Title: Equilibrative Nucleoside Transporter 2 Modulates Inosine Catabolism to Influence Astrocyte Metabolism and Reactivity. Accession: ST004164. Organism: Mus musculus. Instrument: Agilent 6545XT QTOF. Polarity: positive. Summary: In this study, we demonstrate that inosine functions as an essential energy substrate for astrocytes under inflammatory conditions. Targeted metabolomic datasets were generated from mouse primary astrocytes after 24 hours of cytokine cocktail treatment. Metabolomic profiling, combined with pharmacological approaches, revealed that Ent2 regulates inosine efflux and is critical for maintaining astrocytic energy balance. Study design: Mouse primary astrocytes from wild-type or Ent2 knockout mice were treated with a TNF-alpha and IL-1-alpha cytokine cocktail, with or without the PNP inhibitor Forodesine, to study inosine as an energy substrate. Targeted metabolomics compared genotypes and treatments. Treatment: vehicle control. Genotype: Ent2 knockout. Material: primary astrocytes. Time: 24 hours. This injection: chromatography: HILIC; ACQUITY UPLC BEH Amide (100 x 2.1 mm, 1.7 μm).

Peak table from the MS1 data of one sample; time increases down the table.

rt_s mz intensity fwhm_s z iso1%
78 480.307 1.1e3 2 - -
78 98.060 1.0e3 5 - -
78 85.040 9.2e2 2 - -
78 54.034 9.1e2 2 - -
78 93.044 8.0e2 6 - -
78 459.027 7.9e2 2 - -
78 577.365 6.8e2 3 - -
78 168.065 6.6e2 2 - -
78 56.049 5.7e2 4 - -
78 222.196 5.5e2 2 - -
79 75.001 1.7e3 2 - -
79 163.043 1.7e3 2 - -
79 77.017 1.4e3 2 - -
79 109.064 1.4e3 9 - -
79 145.032 1.0e3 2 - -
79 119.018 9.1e2 2 - -
79 75.027 8.7e2 2 - -
79 299.985 8.5e2 5 - -
79 102.012 7.7e2 2 - -
79 482.305 1.4e3 2 2 48
79 460.292 1.3e3 2 - -
79 518.327 1.2e3 3 3 74
79 474.302 1.2e3 2 3 63
79 562.347 1.0e3 6 - -
79 459.962 5.7e2 2 - -
79 226.102 4.8e2 3 - -
80 503.653 1.4e3 2 3 68
80 790.487 1.3e3 2 2 66
80 488.978 1.2e3 2 - -
80 533.004 1.2e3 2 - -
80 547.679 9.2e2 2 3 76
80 812.500 8.3e2 2 2 78
80 138.938 5.7e2 2 - -
80 199.054 3.2e2 3 - -
80 285.097 9.1e2 4 - -
80 267.145 7.6e2 4 - -
80 286.118 4.3e2 2 - -
80 250.988 4.2e2 11 - -
81 282.191 1.0e3 3 - -
81 127.075 6.2e2 21 - -
